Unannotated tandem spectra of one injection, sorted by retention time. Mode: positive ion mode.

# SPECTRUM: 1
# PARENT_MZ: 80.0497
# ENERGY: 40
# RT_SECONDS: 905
"m/z","I"
"80.0498","999"
"53.0390","16"
"73.0508","8"
//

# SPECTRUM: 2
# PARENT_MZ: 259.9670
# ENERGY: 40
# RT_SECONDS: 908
"m/z","I"
"236.9510","999"
"218.9400","80"
//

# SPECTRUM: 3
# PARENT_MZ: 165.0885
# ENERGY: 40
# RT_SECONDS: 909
"m/z","I"
"118.0796","999"
"165.0887","241"
"89.0682","69"
"102.0716","62"
"100.0559","45"
//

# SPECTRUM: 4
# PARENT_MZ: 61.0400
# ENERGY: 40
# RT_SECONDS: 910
"m/z","I"
"61.0400","999"
"54.3098","10"
//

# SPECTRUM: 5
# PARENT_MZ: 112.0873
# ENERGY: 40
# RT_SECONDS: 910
"m/z","I"
"95.0607","999"
"112.0871","201"
//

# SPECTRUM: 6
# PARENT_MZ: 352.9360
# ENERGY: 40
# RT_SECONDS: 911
"m/z","I"
"176.9718","999"
"158.9612","503"
"98.9845","152"
//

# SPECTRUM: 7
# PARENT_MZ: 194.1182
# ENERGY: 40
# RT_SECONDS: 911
"m/z","I"
"176.9717","999"
"158.9611","595"
"72.0810","235"
"98.9845","184"
"123.0114","95"
"194.1152","44"
//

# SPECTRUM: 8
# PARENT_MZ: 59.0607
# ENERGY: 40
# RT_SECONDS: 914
"m/z","I"
"59.0607","999"
"52.0815","7"
//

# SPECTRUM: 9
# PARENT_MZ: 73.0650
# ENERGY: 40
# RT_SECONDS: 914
"m/z","I"
"73.0651","999"
"55.0546","212"
//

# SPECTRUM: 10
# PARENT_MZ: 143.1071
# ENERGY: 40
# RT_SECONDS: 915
"m/z","I"
"97.1011","999"
"143.1073","448"
"96.0471","420"
//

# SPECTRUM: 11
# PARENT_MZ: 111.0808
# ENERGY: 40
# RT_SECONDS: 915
"m/z","I"
"83.0606","999"
"82.0527","867"
"111.0810","841"
"70.0654","430"
"55.0546","401"
"69.0701","394"
"93.0700","294"
//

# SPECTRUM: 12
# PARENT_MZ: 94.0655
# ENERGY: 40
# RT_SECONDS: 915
"m/z","I"
"94.0654","999"
"77.2516","26"
"74.2183","25"
"57.6689","21"
"55.4754","20"
//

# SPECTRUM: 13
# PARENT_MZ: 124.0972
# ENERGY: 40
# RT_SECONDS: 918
"m/z","I"
"66.9891","999"
//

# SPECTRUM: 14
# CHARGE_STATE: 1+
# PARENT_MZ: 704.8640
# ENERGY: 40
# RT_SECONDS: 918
"m/z","I"
"176.9715","999"
"352.9350","416"
"158.9613","305"
"98.9848","116"
"137.0889","42"
//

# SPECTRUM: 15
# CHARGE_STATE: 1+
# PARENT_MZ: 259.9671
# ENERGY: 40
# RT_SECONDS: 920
"m/z","I"
"236.9509","999"
"218.9390","101"
//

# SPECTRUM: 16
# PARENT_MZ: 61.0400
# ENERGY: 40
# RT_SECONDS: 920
"m/z","I"
"61.0400","999"
//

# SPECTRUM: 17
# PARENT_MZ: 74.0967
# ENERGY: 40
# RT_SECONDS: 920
"m/z","I"
"74.0966","999"
"56.0500","22"
//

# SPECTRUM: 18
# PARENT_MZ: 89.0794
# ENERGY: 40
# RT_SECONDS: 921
"m/z","I"
"89.0791","999"
"72.0447","374"
"71.0688","187"
"72.0811","61"
//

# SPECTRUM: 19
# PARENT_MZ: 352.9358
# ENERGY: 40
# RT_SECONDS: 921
"m/z","I"
"176.9717","999"
"158.9611","441"
"98.9845","141"
//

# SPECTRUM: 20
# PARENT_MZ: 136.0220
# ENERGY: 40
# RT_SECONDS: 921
"m/z","I"
"136.0220","999"
"109.0111","74"
//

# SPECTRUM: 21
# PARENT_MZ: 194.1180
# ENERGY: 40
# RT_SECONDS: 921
"m/z","I"
"176.9716","999"
"158.9611","545"
"72.0810","203"
"98.9844","161"
"123.0113","93"
//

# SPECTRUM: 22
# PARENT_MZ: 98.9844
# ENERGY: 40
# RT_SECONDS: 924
"m/z","I"
"98.9845","999"
"99.0557","58"
"99.0444","32"
"99.0921","28"
//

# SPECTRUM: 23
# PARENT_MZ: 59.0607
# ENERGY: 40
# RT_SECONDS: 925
"m/z","I"
"59.0607","999"
//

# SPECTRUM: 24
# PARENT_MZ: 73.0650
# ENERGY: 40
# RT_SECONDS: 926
"m/z","I"
"73.0650","999"
"55.0547","200"
//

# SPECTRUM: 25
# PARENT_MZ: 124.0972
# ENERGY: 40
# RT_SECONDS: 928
"m/z","I"
"83.0605","999"
"114.9693","791"
//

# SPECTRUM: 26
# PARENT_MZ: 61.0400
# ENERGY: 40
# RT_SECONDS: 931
"m/z","I"
"61.0400","999"
//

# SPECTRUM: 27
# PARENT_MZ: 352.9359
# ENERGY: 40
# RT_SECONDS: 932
"m/z","I"
"176.9718","999"
"158.9612","482"
"98.9845","143"
//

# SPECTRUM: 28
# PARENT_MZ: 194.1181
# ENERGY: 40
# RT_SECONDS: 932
"m/z","I"
"176.9718","999"
"158.9612","545"
"72.0810","201"
"98.9846","169"
"123.0113","87"
//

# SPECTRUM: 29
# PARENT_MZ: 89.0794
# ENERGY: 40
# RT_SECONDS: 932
"m/z","I"
"89.0793","999"
"72.0446","336"
"71.0687","217"
//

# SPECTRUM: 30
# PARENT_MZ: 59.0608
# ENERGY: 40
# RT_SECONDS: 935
"m/z","I"
"59.0607","999"
//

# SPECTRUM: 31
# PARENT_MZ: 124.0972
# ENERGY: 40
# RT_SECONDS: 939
"m/z","I"
"101.0254","999"
"83.0606","959"
"110.1174","917"
//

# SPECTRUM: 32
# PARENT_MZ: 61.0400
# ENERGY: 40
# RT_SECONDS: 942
"m/z","I"
"61.0400","999"
//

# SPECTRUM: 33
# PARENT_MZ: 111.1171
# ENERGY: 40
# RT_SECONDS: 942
"m/z","I"
"83.0606","999"
"70.0653","850"
"55.0546","732"
"69.0701","627"
"82.0527","522"
"70.0403","424"
"93.0700","408"
"88.0042","389"
"83.0490","353"
"84.0639","345"
//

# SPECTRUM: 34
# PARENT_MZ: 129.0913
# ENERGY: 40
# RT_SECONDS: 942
"m/z","I"
"53.2141","999"
"76.3160","999"
"83.0859","996"
"56.8579","928"
//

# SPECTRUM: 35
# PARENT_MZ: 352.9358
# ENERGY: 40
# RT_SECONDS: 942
"m/z","I"
"176.9717","999"
"158.9611","467"
"98.9845","147"
//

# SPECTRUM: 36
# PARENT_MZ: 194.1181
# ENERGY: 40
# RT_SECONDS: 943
"m/z","I"
"176.9716","999"
"158.9611","531"
"72.0810","222"
"98.9845","167"
"123.0114","108"
//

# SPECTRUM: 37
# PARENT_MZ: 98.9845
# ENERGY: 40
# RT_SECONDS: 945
"m/z","I"
"98.9845","999"
"82.0290","25"
"71.0494","24"
"81.0700","19"
"68.9077","16"
//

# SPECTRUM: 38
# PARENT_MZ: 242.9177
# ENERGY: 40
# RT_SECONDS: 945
"m/z","I"
"242.9176","999"
"224.9070","932"
//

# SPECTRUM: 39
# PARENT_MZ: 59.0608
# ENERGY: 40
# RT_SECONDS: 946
"m/z","I"
"59.0607","999"
"58.0655","9"
//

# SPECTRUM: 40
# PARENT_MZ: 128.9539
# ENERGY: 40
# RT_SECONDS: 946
"m/z","I"
"128.9538","999"
"62.9820","180"
"83.0859","100"
"102.9766","57"
//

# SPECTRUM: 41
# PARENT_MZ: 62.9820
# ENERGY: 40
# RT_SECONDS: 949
"m/z","I"
"62.9820","999"
//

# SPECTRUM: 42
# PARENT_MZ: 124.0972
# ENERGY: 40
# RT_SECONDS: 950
"m/z","I"
"112.0404","999"
"83.0605","948"
//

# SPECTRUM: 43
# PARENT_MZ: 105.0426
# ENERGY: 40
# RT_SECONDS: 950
"m/z","I"
"95.0496","999"
"105.0447","464"
"79.0545","410"
"77.0384","382"
"103.0545","297"
"53.0389","255"
//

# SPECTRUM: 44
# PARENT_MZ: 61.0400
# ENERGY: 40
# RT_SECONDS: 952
"m/z","I"
"61.0400","999"
//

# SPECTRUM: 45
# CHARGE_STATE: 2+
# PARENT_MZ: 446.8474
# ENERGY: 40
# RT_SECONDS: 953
"m/z","I"
"128.9538","999"
"446.8473","349"
"340.8830","67"
"234.9188","47"
//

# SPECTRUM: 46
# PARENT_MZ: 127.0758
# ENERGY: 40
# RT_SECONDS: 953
"m/z","I"
"81.0698","999"
"109.0649","739"
"127.0733","579"
"69.9171","430"
//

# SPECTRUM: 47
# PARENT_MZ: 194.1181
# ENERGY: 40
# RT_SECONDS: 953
"m/z","I"
"176.9716","999"
"158.9610","514"
"72.0810","239"
"98.9845","149"
"123.0112","105"
"194.1157","63"
"135.0443","50"
//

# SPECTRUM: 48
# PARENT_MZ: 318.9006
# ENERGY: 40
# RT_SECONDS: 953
"m/z","I"
"128.9538","999"
"274.9104","258"
"234.9185","53"
//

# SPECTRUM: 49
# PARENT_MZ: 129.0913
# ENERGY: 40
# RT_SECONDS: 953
"m/z","I"
"62.9820","999"
"56.0723","130"
"69.7464","124"
"63.2586","119"
"125.6472","110"
//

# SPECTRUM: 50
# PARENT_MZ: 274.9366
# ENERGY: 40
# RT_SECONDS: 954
"m/z","I"
"128.9538","999"
"234.9183","53"
//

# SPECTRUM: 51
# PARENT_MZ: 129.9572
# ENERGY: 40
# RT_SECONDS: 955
"m/z","I"
"129.9574","999"
"84.0445","221"
"62.9821","218"
"74.0965","116"
"57.0702","105"
"51.0811","80"
//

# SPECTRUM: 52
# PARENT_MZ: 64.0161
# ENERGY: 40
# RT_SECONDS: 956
"m/z","I"
"61.8569","999"
//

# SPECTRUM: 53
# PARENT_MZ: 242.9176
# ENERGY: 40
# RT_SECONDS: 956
"m/z","I"
"242.9176","999"
"224.9070","898"
//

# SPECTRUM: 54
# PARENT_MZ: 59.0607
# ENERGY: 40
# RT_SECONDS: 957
"m/z","I"
"59.0607","999"
//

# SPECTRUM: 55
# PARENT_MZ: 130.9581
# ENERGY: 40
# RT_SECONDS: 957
"m/z","I"
"130.9582","999"
"62.9821","178"
"55.2384","74"
"52.3074","64"
"65.1692","63"
//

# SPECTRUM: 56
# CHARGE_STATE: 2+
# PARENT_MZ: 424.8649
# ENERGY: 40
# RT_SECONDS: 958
"m/z","I"
"128.9539","999"
"380.8762","299"
"340.8819","150"
"234.9190","55"
//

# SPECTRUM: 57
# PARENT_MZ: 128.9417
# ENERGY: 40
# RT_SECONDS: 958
"m/z","I"
"62.9821","999"
"84.9640","44"
//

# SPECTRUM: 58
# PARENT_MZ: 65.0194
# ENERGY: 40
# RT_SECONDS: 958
"m/z","I"
"52.3987","999"
"53.2277","851"
"57.9732","775"
"60.5236","756"
"57.8483","734"
"59.8183","723"
"51.5266","720"
"60.6077","713"
"52.9900","712"
"56.2867","693"
//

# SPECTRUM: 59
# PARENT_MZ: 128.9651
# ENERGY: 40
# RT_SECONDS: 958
"m/z","I"
"62.9822","999"
"84.9637","124"
"63.0549","96"
//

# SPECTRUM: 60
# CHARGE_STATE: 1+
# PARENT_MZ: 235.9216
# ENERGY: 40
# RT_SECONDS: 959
"m/z","I"
"128.9539","999"
"129.9574","962"
"146.9893","66"
"159.0663","49"
"218.9409","47"
//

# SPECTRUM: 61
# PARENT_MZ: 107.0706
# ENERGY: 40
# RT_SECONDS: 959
"m/z","I"
"62.9820","999"
"91.0545","145"
"79.0541","51"
//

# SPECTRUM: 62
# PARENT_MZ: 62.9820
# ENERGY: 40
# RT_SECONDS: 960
"m/z","I"
"62.9821","999"
"55.9194","31"
//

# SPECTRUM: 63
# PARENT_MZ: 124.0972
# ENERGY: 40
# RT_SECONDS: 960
"m/z","I"
"112.0394","999"
"115.0352","891"
//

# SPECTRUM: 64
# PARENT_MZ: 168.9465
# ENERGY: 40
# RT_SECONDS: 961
"m/z","I"
"128.9538","999"
//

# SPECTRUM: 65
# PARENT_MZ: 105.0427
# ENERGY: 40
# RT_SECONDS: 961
"m/z","I"
"95.0496","999"
"57.6763","724"
"50.6902","654"
//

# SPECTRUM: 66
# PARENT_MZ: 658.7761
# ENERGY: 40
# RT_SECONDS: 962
"m/z","I"
"128.9539","999"
"658.7766","220"
//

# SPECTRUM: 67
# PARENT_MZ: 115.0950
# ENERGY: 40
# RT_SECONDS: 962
"m/z","I"
"115.0952","999"
"69.0702","157"
"80.0576","91"
"97.0844","70"
"70.0736","67"
"72.0811","57"
"98.0602","54"
//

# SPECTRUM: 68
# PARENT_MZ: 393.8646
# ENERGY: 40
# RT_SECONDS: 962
"m/z","I"
"128.9539","999"
//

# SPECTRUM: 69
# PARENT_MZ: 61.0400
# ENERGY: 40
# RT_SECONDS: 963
"m/z","I"
"61.0400","999"
"50.9031","20"
//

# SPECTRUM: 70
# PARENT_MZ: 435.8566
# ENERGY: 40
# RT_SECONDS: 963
"m/z","I"
"128.9539","999"
//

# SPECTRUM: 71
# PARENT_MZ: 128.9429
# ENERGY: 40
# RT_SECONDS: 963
"m/z","I"
"62.9820","999"
"71.1120","140"
"99.4351","118"
//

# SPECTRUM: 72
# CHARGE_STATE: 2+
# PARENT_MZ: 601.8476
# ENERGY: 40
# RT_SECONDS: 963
"m/z","I"
"128.9538","999"
"446.8481","420"
"764.7443","95"
"447.3493","64"
//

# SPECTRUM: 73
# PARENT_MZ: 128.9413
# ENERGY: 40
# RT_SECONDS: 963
"m/z","I"
"62.9821","999"
"84.9641","85"
//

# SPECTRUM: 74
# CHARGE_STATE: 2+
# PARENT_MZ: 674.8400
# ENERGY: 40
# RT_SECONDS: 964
"m/z","I"
"128.9539","999"
"466.8442","634"
"764.7366","271"
"446.8460","139"
"226.4648","85"
"304.2159","85"
"822.7442","83"
"467.3480","55"
"870.6958","49"
"926.9356","42"
//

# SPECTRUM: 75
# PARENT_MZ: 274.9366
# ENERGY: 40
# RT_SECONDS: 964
"m/z","I"
"128.9538","999"
"234.9184","63"
//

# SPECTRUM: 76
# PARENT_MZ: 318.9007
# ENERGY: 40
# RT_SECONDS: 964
"m/z","I"
"128.9539","999"
"274.9109","253"
"234.9188","48"
//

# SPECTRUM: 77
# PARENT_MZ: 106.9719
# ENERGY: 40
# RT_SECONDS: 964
"m/z","I"
"62.9821","999"
"58.9140","73"
"91.0542","70"
"105.0695","65"
//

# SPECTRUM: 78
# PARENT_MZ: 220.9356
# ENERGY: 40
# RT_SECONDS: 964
"m/z","I"
"202.9251","999"
"220.9356","444"
//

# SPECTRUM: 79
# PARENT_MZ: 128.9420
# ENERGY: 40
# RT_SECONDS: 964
"m/z","I"
"62.9820","999"
"54.0498","157"
"90.1182","135"
//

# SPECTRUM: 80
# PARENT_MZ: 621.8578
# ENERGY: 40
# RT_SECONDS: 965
"m/z","I"
"128.9539","999"
"413.8631","282"
"226.2862","96"
"304.2288","90"
"62.9821","42"
//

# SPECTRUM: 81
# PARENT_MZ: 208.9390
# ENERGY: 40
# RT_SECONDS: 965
"m/z","I"
"128.9539","999"
//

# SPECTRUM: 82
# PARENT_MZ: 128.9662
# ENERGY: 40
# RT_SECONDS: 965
"m/z","I"
"62.9821","999"
"102.0460","133"
"65.8811","130"
//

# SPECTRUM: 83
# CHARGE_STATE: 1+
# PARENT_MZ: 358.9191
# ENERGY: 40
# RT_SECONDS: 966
"m/z","I"
"128.9539","999"
"234.9184","291"
"340.8826","158"
//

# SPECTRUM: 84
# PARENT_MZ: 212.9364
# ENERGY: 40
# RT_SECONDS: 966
"m/z","I"
"128.9539","999"
//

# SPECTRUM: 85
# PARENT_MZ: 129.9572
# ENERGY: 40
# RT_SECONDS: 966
"m/z","I"
"129.9574","999"
"62.9820","260"
"115.0632","37"
//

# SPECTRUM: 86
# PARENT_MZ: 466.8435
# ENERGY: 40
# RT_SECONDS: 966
"m/z","I"
"128.9539","999"
"62.9821","57"
//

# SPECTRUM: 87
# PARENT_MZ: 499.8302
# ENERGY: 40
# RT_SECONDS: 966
"m/z","I"
"128.9539","999"
//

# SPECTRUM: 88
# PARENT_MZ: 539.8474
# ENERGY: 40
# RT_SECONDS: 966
"m/z","I"
"128.9539","999"
"446.8490","204"
"304.2195","79"
//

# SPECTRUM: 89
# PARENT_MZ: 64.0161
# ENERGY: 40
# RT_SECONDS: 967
"m/z","I"
"50.5522","999"
"50.2378","957"
"55.1275","931"
"61.6396","929"
"56.9369","913"
"56.1643","907"
"59.2797","904"
"50.3671","884"
"55.7761","880"
"52.9351","877"
//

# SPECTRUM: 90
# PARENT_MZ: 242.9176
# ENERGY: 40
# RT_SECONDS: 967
"m/z","I"
"242.9176","999"
"224.9070","896"
//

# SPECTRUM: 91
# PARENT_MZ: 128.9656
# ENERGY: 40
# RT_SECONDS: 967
"m/z","I"
"62.9821","999"
"120.9448","115"
"72.8884","94"
//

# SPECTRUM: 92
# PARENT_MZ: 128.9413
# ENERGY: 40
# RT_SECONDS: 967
"m/z","I"
"62.9821","999"
"84.9640","79"
//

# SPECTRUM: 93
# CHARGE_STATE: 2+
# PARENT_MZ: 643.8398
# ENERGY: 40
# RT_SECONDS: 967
"m/z","I"
"128.9540","999"
"466.8443","560"
"446.8474","266"
"764.7369","191"
"822.7433","67"
"804.7293","58"
"870.7025","58"
//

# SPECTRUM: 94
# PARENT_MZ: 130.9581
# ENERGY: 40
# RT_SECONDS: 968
"m/z","I"
"130.9582","999"
"62.9821","208"
"103.2545","29"
"100.7132","26"
"82.2930","26"
"63.3226","24"
//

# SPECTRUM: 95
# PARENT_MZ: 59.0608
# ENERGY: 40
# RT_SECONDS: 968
"m/z","I"
"59.0608","999"
"59.1509","11"
//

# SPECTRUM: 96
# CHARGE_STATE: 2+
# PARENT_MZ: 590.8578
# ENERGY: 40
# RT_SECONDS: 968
"m/z","I"
"128.9539","999"
"413.8616","380"
"658.7755","252"
"698.7742","146"
"226.3629","41"
//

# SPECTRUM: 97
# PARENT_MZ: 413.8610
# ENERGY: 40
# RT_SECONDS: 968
"m/z","I"
"128.9539","999"
//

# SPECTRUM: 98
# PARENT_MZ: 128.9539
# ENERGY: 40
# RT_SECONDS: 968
"m/z","I"
"128.9539","999"
"62.9821","190"
"115.3675","47"
"100.5380","45"
"77.8407","38"
"108.9912","34"
//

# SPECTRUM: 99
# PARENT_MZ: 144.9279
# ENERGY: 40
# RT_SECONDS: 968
"m/z","I"
"144.9283","999"
"121.9666","434"
"125.4521","177"
"77.2507","176"
"101.3335","171"
"66.3782","156"
//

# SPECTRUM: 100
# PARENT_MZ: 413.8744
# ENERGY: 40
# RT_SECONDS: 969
"m/z","I"
"128.9539","999"
//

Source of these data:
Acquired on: Thermo Q Exactive HF-X Orbitrap
Study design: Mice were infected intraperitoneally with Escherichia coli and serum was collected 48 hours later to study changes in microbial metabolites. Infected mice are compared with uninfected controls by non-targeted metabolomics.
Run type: pooled QC
Method: positive ion data-dependent MS/MS
Run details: chromatography: HILIC; SeQuant ZIC- pHILIC (150 x 2.1mm,5um); material: Blood (serum)
Study: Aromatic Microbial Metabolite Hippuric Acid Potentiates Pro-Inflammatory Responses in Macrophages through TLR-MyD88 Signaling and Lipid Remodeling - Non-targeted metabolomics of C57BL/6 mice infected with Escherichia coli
